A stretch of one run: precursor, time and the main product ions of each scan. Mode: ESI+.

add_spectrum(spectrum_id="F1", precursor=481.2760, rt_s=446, peakList=[(109.1041, 2), (120.0889, 3), (123.1128, 2), (125.0865, 2), (133.1037, 2), (134.1036, 2), (141.0405, 2), (185.0900, 2), (187.1439, 2), (191.1179, 2), (201.0344, 2), (209.1231, 2), (220.0076, 3), (271.2068, 2), (271.2349, 2), (288.2376, 1), (293.2841, 1), (335.2170, 2), (363.3202, 1), (378.9459, 2), (379.2208, 2), (381.2073, 1), (381.3268, 2), (392.2763, 2), (424.3469, 2), (425.1531, 2), (425.1967, 4), (443.3520, 2), (456.4476, 2), (466.3710, 1), (478.3015, 2), (479.2462, 3), (479.2852, 5), (479.3300, 4), (479.3940, 3), (481.2697, 100)])

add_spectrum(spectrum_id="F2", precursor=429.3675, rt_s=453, peakList=[(97.1017, 16), (109.0990, 10), (123.0776, 11), (133.0777, 9), (173.1222, 20), (177.1173, 9), (177.1586, 13), (189.1613, 10), (193.1543, 11), (195.1183, 10), (203.1305, 10), (209.1960, 9), (213.1682, 10), (225.0638, 10), (230.1998, 11), (233.1365, 12), (243.0865, 10), (261.2598, 13), (271.2126, 16), (281.2470, 11), (285.2593, 13), (299.1536, 10), (304.2404, 13), (309.2513, 10), (310.2634, 12), (319.1906, 9), (393.3362, 16), (395.3454, 15), (411.3352, 13), (411.3659, 39), (412.3782, 12), (413.3546, 12), (426.2889, 11), (427.3436, 16), (427.3626, 16), (429.3668, 100)])

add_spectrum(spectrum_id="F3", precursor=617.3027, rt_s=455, peakList=[(113.0527, 3), (151.0597, 3), (179.0682, 4), (195.0407, 3), (203.0200, 3), (221.1503, 3), (258.1541, 3), (259.0212, 6), (260.0522, 3), (261.1122, 3), (269.0880, 3), (269.1273, 10), (270.1465, 3), (282.2202, 4), (301.1819, 3), (308.2329, 3), (309.1997, 3), (313.1956, 3), (315.0862, 7), (317.1690, 4), (333.1036, 5), (337.0622, 3), (337.0931, 5), (357.2550, 4), (369.1553, 3), (389.1964, 4), (390.1720, 5), (413.1509, 4), (426.3934, 3), (461.2623, 4), (543.2316, 3), (561.2130, 5), (562.2539, 3), (599.4382, 5), (615.4171, 7), (617.3065, 100)])

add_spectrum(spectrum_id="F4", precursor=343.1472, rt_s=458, peakList=[(83.0817, 4), (105.0304, 13), (125.0968, 4), (163.0346, 6), (163.0758, 100), (164.0613, 13), (164.0834, 5), (168.1255, 5), (169.0900, 5), (181.1208, 5), (209.1951, 5), (239.2395, 5), (242.2133, 4), (341.1797, 6), (341.2041, 4)])

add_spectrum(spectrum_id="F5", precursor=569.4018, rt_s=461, peakList=[(95.0540, 2), (107.0842, 2), (125.0967, 2), (129.0947, 2), (137.1385, 2), (157.1149, 2), (159.0955, 2), (178.1801, 2), (186.1402, 2), (191.1696, 2), (193.1935, 2), (209.1949, 2), (223.2019, 2), (231.2043, 2), (241.2038, 2), (247.2426, 3), (256.2129, 2), (265.2596, 6), (266.2592, 19), (267.1503, 2), (267.2589, 3), (283.2179, 2), (283.2593, 4), (284.2164, 2), (284.2682, 5), (285.2593, 2), (310.1267, 2), (419.2257, 2), (421.1689, 2), (421.2912, 2), (530.4865, 2), (533.5217, 2), (548.5089, 2), (567.3237, 7), (567.3685, 3), (569.4014, 100)])

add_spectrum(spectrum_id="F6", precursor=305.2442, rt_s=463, peakList=[(89.0174, 8), (130.9073, 4), (145.0189, 9), (145.0796, 30), (171.1013, 12), (201.1395, 15), (249.1119, 7), (249.1799, 9), (302.7854, 5), (303.1916, 11), (305.2408, 100)])

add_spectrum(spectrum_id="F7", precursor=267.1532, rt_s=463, peakList=[(94.0824, 11), (95.0865, 29), (123.1113, 20), (137.1261, 27), (151.1549, 17), (225.0742, 21), (247.2123, 26), (248.2397, 26), (249.1280, 6), (251.1692, 20), (265.2302, 48), (265.2599, 100)])

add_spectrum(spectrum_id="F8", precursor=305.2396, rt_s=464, peakList=[(115.0728, 65), (145.0850, 100), (147.0912, 47), (201.1470, 37), (234.2040, 16), (251.1974, 30), (276.1608, 58)])

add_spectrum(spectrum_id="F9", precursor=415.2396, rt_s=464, peakList=[(95.0868, 8), (113.0745, 10), (115.0602, 4), (115.0754, 8), (137.1357, 4), (147.1159, 7), (159.1175, 6), (176.1447, 6), (179.1312, 5), (181.0791, 7), (191.0687, 3), (201.1647, 4), (209.0791, 3), (256.2249, 8), (275.0372, 3), (286.1742, 4), (289.8569, 3), (301.1385, 5), (309.2521, 5), (309.2774, 13), (310.2836, 6), (338.1723, 7), (373.1707, 4), (377.3431, 5), (381.3357, 11), (395.3349, 4), (395.3686, 5), (396.3523, 3), (397.3359, 9), (399.3293, 5), (400.3598, 4), (409.8804, 2), (413.2565, 5), (413.3244, 20), (413.3595, 4), (415.2384, 100)])

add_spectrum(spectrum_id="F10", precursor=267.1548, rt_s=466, peakList=[(97.1069, 12), (164.1490, 8), (192.1084, 5), (248.2322, 6), (249.1463, 8), (267.1547, 100)])

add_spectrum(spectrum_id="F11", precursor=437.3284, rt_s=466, peakList=[(163.1109, 35), (163.1443, 31), (173.1132, 58), (174.1237, 44), (175.1287, 30), (181.1189, 46), (189.1653, 28), (203.1213, 38), (208.1397, 30), (209.0990, 46), (223.1473, 40), (227.1408, 51), (229.1422, 39), (241.2151, 40), (255.2022, 35), (257.2357, 27), (293.1573, 11), (305.2478, 19), (311.2814, 64), (313.2404, 34), (323.1884, 33), (324.2642, 30), (389.3301, 56), (400.3401, 17), (417.3187, 33), (421.3135, 49), (423.2383, 28), (435.1835, 31), (435.2626, 100), (435.3183, 31)])

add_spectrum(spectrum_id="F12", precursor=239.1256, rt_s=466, peakList=[(98.1084, 20), (105.0345, 38), (106.9725, 11), (117.0887, 22), (163.0699, 100), (164.0744, 13), (239.1242, 23)])

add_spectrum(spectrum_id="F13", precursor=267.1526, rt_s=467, peakList=[(95.0852, 75), (247.2387, 100), (251.1839, 61), (265.0850, 37)])

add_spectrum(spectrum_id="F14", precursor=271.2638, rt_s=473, peakList=[(138.1406, 8), (159.0862, 14), (203.1768, 16), (271.2657, 100)])

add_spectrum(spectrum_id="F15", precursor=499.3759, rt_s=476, peakList=[(111.1253, 3), (149.1043, 4), (163.0796, 4), (174.1311, 4), (181.1279, 5), (191.0558, 4), (213.0416, 2), (248.1601, 4), (256.1851, 3), (257.0323, 3), (261.0769, 4), (261.1064, 2), (263.2307, 3), (273.7138, 3), (293.1672, 3), (303.1702, 2), (313.0690, 4), (313.0979, 3), (321.2680, 3), (324.2956, 2), (331.2322, 4), (332.2373, 2), (353.2744, 2), (369.1587, 2), (381.2877, 3), (382.2746, 2), (395.2818, 2), (439.3056, 2), (458.3316, 4), (481.3857, 4), (483.4356, 4), (485.2565, 2), (496.3707, 3), (497.2620, 2), (497.3885, 11), (499.3745, 100)])

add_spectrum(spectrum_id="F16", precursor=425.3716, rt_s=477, peakList=[(80.9725, 20), (97.1035, 15), (109.1006, 17), (123.1156, 26), (147.1142, 25), (150.1371, 21), (151.1511, 17), (163.1511, 25), (167.1505, 21), (177.1571, 15), (180.9900, 37), (181.1594, 21), (182.9936, 19), (187.1458, 22), (188.1426, 19), (199.1538, 24), (205.1983, 28), (219.1963, 15), (233.1824, 21), (239.0406, 21), (247.2171, 17), (254.2126, 16), (269.2043, 18), (273.2278, 14), (287.2140, 17), (294.1138, 15), (323.2979, 22), (325.2645, 16), (331.2933, 15), (365.1326, 17), (391.2988, 14), (405.3587, 15), (407.3619, 24), (408.3789, 21), (423.3643, 77), (425.3704, 100)])

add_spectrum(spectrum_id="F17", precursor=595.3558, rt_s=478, peakList=[(184.0945, 2), (229.1447, 3), (241.0265, 2), (255.1278, 2), (263.0001, 2), (281.1665, 3), (295.1617, 4), (319.2047, 2), (319.2221, 2), (322.2437, 2), (337.1041, 3), (421.1998, 2), (425.1345, 2), (428.6609, 2), (429.3145, 2), (434.3661, 2), (443.3234, 3), (463.2115, 2), (465.2196, 2), (493.2000, 2), (522.2125, 3), (537.1843, 2), (537.2468, 2), (538.2552, 3), (539.2391, 2), (539.3005, 7), (540.2352, 5), (540.2906, 4), (575.4609, 2), (579.3423, 2), (593.1568, 2), (593.3250, 22), (593.4171, 2), (593.4508, 4), (593.5013, 4), (595.3495, 100)])

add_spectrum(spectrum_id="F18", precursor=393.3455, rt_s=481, peakList=[(83.0868, 12), (123.1118, 10), (125.1324, 8), (133.1018, 20), (139.1469, 7), (145.0906, 9), (147.1037, 11), (151.1462, 10), (159.0810, 12), (160.0828, 11), (171.1111, 15), (173.1381, 13), (175.1495, 11), (185.1229, 9), (187.1569, 11), (195.1212, 11), (199.0429, 8), (199.1523, 8), (201.1503, 8), (215.1820, 7), (223.1503, 11), (229.1642, 10), (233.2194, 8), (241.2035, 12), (254.1925, 7), (255.2067, 9), (256.2160, 20), (269.2350, 9), (281.2228, 16), (283.1795, 11), (295.2353, 7), (309.2591, 10), (377.1573, 12), (377.2910, 18), (391.2675, 11), (393.3513, 100)])

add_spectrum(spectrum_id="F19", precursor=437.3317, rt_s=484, peakList=[(110.1000, 45), (159.1201, 31), (173.1268, 81), (189.1245, 53), (213.1201, 44), (233.1365, 60), (247.1422, 46), (259.1977, 35), (287.2285, 59), (305.2229, 44), (341.2373, 61), (349.0689, 42), (367.2738, 29), (378.2978, 41), (395.3178, 51), (398.3464, 86), (407.2929, 41), (419.3127, 100), (419.3480, 53), (421.2874, 59), (434.3347, 59), (435.2713, 59), (435.3326, 53), (435.3824, 68)])

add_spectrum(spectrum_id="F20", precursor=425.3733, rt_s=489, peakList=[(86.0975, 10), (95.0858, 20), (97.0644, 7), (137.1301, 7), (159.1031, 11), (161.1281, 7), (163.1131, 9), (163.1488, 14), (176.1538, 8), (177.1510, 11), (180.9833, 13), (189.1710, 11), (191.1733, 10), (201.1647, 11), (203.1789, 13), (205.1906, 11), (206.1833, 8), (217.1868, 11), (221.1844, 8), (229.1859, 13), (245.2241, 20), (246.2178, 10), (247.1875, 10), (257.2166, 13), (259.1953, 7), (268.1567, 10), (271.2325, 9), (294.0625, 7), (299.2757, 7), (405.3450, 10), (407.3644, 23), (408.3562, 9), (423.2596, 7), (423.3168, 14), (423.3636, 19), (425.3743, 100)])

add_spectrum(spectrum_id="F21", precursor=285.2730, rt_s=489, peakList=[(95.0867, 72), (97.0643, 100), (157.1187, 68), (163.1343, 85), (173.1597, 88), (195.1545, 24), (212.2195, 68), (233.2052, 50), (265.2519, 42)])

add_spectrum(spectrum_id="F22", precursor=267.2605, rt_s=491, peakList=[(95.0715, 54), (95.0887, 100), (109.0858, 19), (109.1084, 43), (156.1837, 40), (169.0458, 60), (211.1488, 55), (248.1395, 60), (265.2566, 12)])

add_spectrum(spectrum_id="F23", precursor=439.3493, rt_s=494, peakList=[(85.1009, 4), (93.0714, 2), (95.0828, 3), (129.0832, 3), (137.1303, 2), (149.0966, 2), (163.0644, 3), (167.0972, 2), (173.1285, 2), (177.1231, 2), (177.1722, 3), (189.1562, 2), (199.0917, 2), (203.1755, 3), (205.1653, 3), (215.1474, 2), (215.1733, 2), (219.1535, 2), (221.1971, 2), (233.1174, 2), (233.1831, 5), (235.1103, 3), (243.1919, 2), (257.2428, 2), (269.2184, 3), (329.2449, 3), (343.2604, 2), (381.3115, 2), (383.8549, 2), (401.2950, 2), (421.3569, 2), (422.3022, 2), (437.2683, 2), (437.3174, 6), (437.3563, 6), (439.3541, 100)])

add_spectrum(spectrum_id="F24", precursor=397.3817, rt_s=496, peakList=[(97.1046, 14), (109.0951, 8), (111.0750, 7), (111.1171, 10), (133.1057, 7), (135.0928, 8), (135.1179, 12), (143.0740, 7), (149.1367, 7), (161.0987, 10), (161.1336, 16), (162.1211, 7), (163.1441, 13), (165.1269, 8), (173.1375, 12), (176.1484, 9), (185.1335, 7), (189.1629, 9), (199.1475, 7), (203.1881, 7), (231.1107, 9), (236.2387, 8), (243.1697, 8), (243.2121, 7), (247.2351, 9), (257.2145, 7), (266.2490, 7), (271.2369, 8), (285.2191, 7), (285.2480, 7), (287.2451, 8), (303.1772, 9), (316.3160, 8), (360.2437, 8), (395.3610, 18), (397.3831, 100)])

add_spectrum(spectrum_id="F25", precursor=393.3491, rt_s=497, peakList=[(81.0725, 70), (83.0876, 61), (97.1027, 40), (109.1035, 25), (119.0836, 21), (123.1053, 29), (135.0986, 19), (139.1526, 19), (145.1048, 24), (147.1131, 50), (149.0556, 35), (157.0942, 46), (159.1117, 37), (167.0344, 27), (173.1227, 21), (177.1684, 25), (185.0824, 26), (185.1112, 20), (216.1739, 21), (225.1583, 43), (227.1622, 19), (253.1945, 100), (257.1537, 23), (267.2086, 21), (275.2292, 29), (282.1850, 21), (295.0949, 26), (295.2085, 28), (295.2455, 24), (309.2560, 57), (310.2670, 23), (311.2215, 24), (374.3210, 21), (378.3406, 36), (391.1605, 29), (391.2863, 35)])

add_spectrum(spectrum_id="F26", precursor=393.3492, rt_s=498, peakList=[(81.0607, 17), (83.0846, 100), (97.1051, 46), (107.0810, 33), (109.0937, 43), (121.0230, 35), (139.1516, 65), (145.1067, 37), (157.0894, 55), (161.1380, 22), (178.1580, 21), (185.1347, 21), (195.1166, 31), (201.1726, 29), (213.1370, 18), (215.1862, 26), (221.2199, 20), (225.1371, 33), (225.1541, 24), (235.2496, 22), (239.1886, 29), (240.1848, 30), (243.2065, 23), (245.1905, 25), (273.2348, 27), (285.2777, 20), (295.2293, 35), (296.2451, 21), (309.2619, 29), (310.2551, 37), (337.0930, 29), (351.2877, 13), (377.3269, 27), (378.1829, 9), (391.2687, 24), (391.3089, 20)])

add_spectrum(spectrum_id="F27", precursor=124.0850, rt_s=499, peakList=[(75.3377, 5), (124.0873, 100)])

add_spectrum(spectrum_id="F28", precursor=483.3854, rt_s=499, peakList=[(102.1034, 5), (147.1185, 1), (177.1176, 3), (197.1210, 4), (207.0976, 4), (212.1323, 7), (220.1268, 3), (270.0634, 4), (277.1401, 2), (309.2024, 2), (310.1642, 3), (378.2342, 4), (424.8223, 1), (435.1674, 3), (441.3504, 2), (464.3234, 1), (465.3842, 2), (466.2007, 2), (467.0989, 2), (467.3892, 2), (481.2594, 3), (481.3533, 14), (481.4049, 5), (483.3802, 100)])

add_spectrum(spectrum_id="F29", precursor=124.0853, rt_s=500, peakList=[(123.0807, 24), (124.0828, 100)])

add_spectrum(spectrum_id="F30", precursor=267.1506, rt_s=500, peakList=[(98.9604, 100), (106.0166, 34), (111.0823, 67), (171.1238, 75)])

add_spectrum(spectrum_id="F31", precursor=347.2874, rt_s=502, peakList=[(164.0733, 7), (253.1834, 11), (287.1125, 3), (345.2379, 7), (347.2867, 100)])

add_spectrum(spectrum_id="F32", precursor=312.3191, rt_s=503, peakList=[(149.0589, 8), (175.1345, 10), (227.1684, 12), (243.9044, 4), (312.3190, 100)])

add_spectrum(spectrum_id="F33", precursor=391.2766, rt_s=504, peakList=[(109.1045, 12), (110.9065, 3), (110.9547, 7), (113.1311, 41), (127.9082, 3), (147.1178, 18), (149.0215, 100), (158.1066, 12), (166.9927, 3), (167.0391, 15), (199.1404, 13), (203.1711, 8), (211.1460, 11), (225.1622, 22), (227.1829, 8), (231.0721, 5), (279.1501, 15), (280.1571, 11), (281.1268, 10), (281.1767, 11), (289.1714, 10), (295.2378, 10), (328.2857, 7), (345.1656, 12), (349.2939, 7), (355.1445, 11), (371.3306, 9), (375.2122, 8), (377.9557, 4), (389.1581, 5), (389.2100, 6), (389.2433, 16), (391.2749, 22)])

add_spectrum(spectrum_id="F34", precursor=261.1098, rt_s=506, peakList=[(261.0561, 11), (261.1118, 100)])

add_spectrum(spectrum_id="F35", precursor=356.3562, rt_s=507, peakList=[(125.0630, 12), (128.1134, 12), (321.3112, 10), (353.6782, 7), (356.3565, 100)])

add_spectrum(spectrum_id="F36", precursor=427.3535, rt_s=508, peakList=[(94.0723, 16), (98.0742, 12), (123.0792, 19), (125.0586, 8), (157.0935, 17), (163.0702, 11), (175.1540, 10), (177.1309, 26), (203.1817, 20), (206.2011, 29), (217.1903, 15), (230.8592, 10), (241.1879, 12), (272.2108, 9), (275.2157, 15), (335.3252, 9), (343.2909, 21), (379.3192, 10), (385.2727, 15), (391.3204, 7), (393.3571, 10), (407.3219, 11), (408.3359, 11), (409.3326, 13), (409.4083, 10), (412.3382, 16), (425.3750, 61), (427.3493, 100)])

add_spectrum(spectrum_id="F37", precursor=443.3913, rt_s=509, peakList=[(97.0553, 22), (97.0988, 24), (109.0987, 30), (121.1014, 29), (123.1111, 22), (127.1109, 28), (133.0942, 23), (135.0850, 21), (147.0972, 31), (148.1211, 22), (150.1366, 24), (155.0684, 23), (161.1291, 22), (163.1517, 36), (175.1355, 36), (192.1843, 23), (193.1592, 25), (217.1176, 30), (239.1401, 26), (259.0363, 22), (271.2397, 22), (274.1443, 34), (275.2168, 32), (315.1027, 22), (327.3028, 22), (357.2591, 23), (358.3047, 28), (375.3436, 28), (407.4285, 72), (423.3723, 63), (425.3083, 30), (425.3772, 34), (426.3754, 30), (441.3539, 41), (441.3892, 47), (443.3977, 100)])

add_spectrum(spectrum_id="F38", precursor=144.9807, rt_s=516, peakList=[(121.9634, 48), (144.9806, 100)])

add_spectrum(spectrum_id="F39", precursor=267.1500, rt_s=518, peakList=[(109.0673, 21), (205.1895, 21), (250.1053, 11), (251.1829, 30), (267.1517, 100)])

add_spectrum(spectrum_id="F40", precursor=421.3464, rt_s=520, peakList=[(85.0975, 8), (93.0689, 5), (95.0895, 11), (109.1036, 5), (123.1192, 8), (137.0837, 6), (143.0893, 10), (149.0807, 6), (150.0300, 6), (158.0980, 5), (159.1165, 8), (161.0899, 8), (170.0609, 5), (173.1244, 31), (175.1205, 7), (175.1500, 17), (177.1143, 5), (180.9917, 16), (183.2079, 6), (189.1194, 6), (199.1118, 6), (199.1425, 5), (214.1611, 5), (217.1581, 100), (218.1614, 23), (219.1819, 5), (227.1646, 6), (231.1768, 11), (293.1138, 5), (311.2497, 8), (331.2498, 5), (361.2227, 6), (403.3313, 7), (405.2614, 5), (405.3747, 6), (419.2688, 5)])

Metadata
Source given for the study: environmental samples
Instrument: maXis
Run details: setting: temperate forest facility; treatment: cadaver decomposition; material: soil swab near human cadaver; method: reverse phase C18, positive ESI, maXis II
Study: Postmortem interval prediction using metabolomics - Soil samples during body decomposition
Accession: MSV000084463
